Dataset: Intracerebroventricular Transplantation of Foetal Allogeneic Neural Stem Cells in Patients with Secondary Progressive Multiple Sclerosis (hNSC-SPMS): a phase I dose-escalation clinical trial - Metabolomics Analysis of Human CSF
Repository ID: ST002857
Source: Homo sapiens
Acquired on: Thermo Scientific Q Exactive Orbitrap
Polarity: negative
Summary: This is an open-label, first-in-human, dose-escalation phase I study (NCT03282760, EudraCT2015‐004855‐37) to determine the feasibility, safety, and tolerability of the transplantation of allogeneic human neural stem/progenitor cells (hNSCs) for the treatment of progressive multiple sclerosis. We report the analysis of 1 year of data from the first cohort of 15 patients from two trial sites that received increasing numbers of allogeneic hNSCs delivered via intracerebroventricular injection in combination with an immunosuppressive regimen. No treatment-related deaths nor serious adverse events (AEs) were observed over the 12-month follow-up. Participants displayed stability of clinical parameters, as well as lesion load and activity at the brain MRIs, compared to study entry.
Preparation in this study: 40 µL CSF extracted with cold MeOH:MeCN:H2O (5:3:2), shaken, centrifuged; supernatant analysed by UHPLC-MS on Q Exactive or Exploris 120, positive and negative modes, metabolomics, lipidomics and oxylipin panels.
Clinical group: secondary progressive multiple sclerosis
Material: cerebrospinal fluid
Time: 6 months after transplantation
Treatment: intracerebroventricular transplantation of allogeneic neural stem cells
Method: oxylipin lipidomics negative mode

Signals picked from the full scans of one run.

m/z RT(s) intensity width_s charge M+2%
174.8387 48 5.4e5 2 - -
279.9081 49 1.4e6 10 1 30
315.8845 49 5.8e5 5 1 64
207.8362 49 3.6e5 5 - -
235.9179 49 3.4e5 10 - -
179.8411 49 3.1e5 5 - -
177.8439 50 3.2e5 5 - -
205.8391 50 3.7e5 4 - -
125.8720 50 1.0e6 6 1 64
213.8890 52 3.1e5 3 - -
191.0193 53 4.6e6 4 1 1
201.0377 53 2.9e6 2 1 -
164.0710 53 1.6e6 2 1 -
128.0343 53 1.2e6 2 1 -
203.0823 53 9.9e5 2 1 -
355.9454 53 6.3e5 3 1 -
231.9676 53 4.9e5 2 - -
382.1010 53 4.8e5 2 1 -
189.0400 53 4.7e5 2 - -
130.0863 53 4.5e5 2 - -
111.0076 53 3.8e5 4 - -
122.8930 53 3.4e5 13 - -
375.0263 53 3.3e5 2 - -
146.9822 53 2.1e6 3 1 31
179.0568 53 1.7e6 2 1 2
103.0388 53 1.3e6 4 1 -
157.0111 53 5.7e5 5 - -
270.9608 53 5.6e5 5 1 35
215.0535 53 5.6e5 2 - -
117.0546 54 9.1e5 5 1 -
115.0389 55 8.9e5 3 1 -
106.0398 56 1.4e6 27 - -
109.0395 56 5.8e5 69 - -
261.9420 58 3.3e5 46 1 -
289.9371 60 7.0e5 40 1 -
112.9844 63 4.8e5 148 - -
117.0545 65 2.4e6 4 1 -
129.0546 74 1.3e6 12 1 -
113.0708 82 3.5e5 177 - -
178.0979 107 5.0e5 64 - -
120.0555 112 3.4e5 69 - -
130.0400 112 3.1e5 71 1 -
117.9274 114 3.1e5 167 - -
116.9273 117 2.5e6 169 - -
384.0007 130 1.4e6 3 1 13
409.9795 130 7.7e5 4 1 6
309.9636 130 4.9e5 6 - -
138.0186 134 4.4e5 3 1 -
214.1445 135 3.8e5 3 1 -
223.0280 135 2.1e7 3 - -
224.0272 135 2.7e6 3 1 7
225.0249 135 2.1e6 3 1 3
241.0388 135 1.2e6 3 - -
225.0074 135 1.2e6 3 - -
261.0984 139 8.1e6 3 1 7
307.1041 139 1.1e6 3 1 6
262.0987 139 5.6e5 3 1 9
299.0266 140 4.6e5 3 - -
421.1870 144 1.7e6 5 1 4
223.0280 145 2.2e7 3 - -
224.0273 145 2.9e6 3 1 7
225.0249 145 2.3e6 3 1 4
225.0073 145 1.4e6 3 - -
241.0388 145 1.2e6 3 - -
299.0266 146 6.5e5 3 - -
228.1603 150 6.6e5 3 1 -
299.0267 152 5.4e5 4 - -
150.9878 159 5.2e5 2 - -
241.0388 159 1.7e6 2 - -
242.1760 168 2.8e6 3 1 1
299.0266 171 8.0e5 3 - -
301.0059 182 4.4e5 3 - -
213.1492 183 4.0e5 8 1 -
297.0473 186 2.8e6 3 - -
298.0465 186 5.4e5 3 - -
299.0440 186 3.8e5 3 - -
169.0650 187 1.8e6 3 1 -
170.0728 187 8.5e5 3 1 -
297.0744 187 6.9e5 3 1 -
115.9195 188 3.1e5 90 - -
223.1336 192 5.4e5 2 1 -
373.0453 196 4.1e5 5 1 15
299.0267 196 3.5e5 6 - -
297.0472 197 1.5e7 2 1 13
315.0580 197 9.8e5 2 - -
351.0345 197 5.6e5 2 1 45
291.0161 197 4.7e5 2 - -
317.0370 197 1.2e7 2 1 13
363.0426 197 3.5e6 2 1 12
353.0138 197 1.0e6 2 1 50
226.9865 197 6.1e5 2 - -
244.9973 197 4.4e5 3 - -
329.0296 203 3.2e5 6 - -
532.0378 203 1.5e6 4 - -
239.4453 203 1.4e6 3 1 -
112.9843 203 4.4e5 40 - -
100.9322 203 4.0e5 36 - -
240.0585 204 3.9e7 3 1 6
223.3761 204 3.0e6 4 1 10
222.6828 204 2.5e6 2 - -
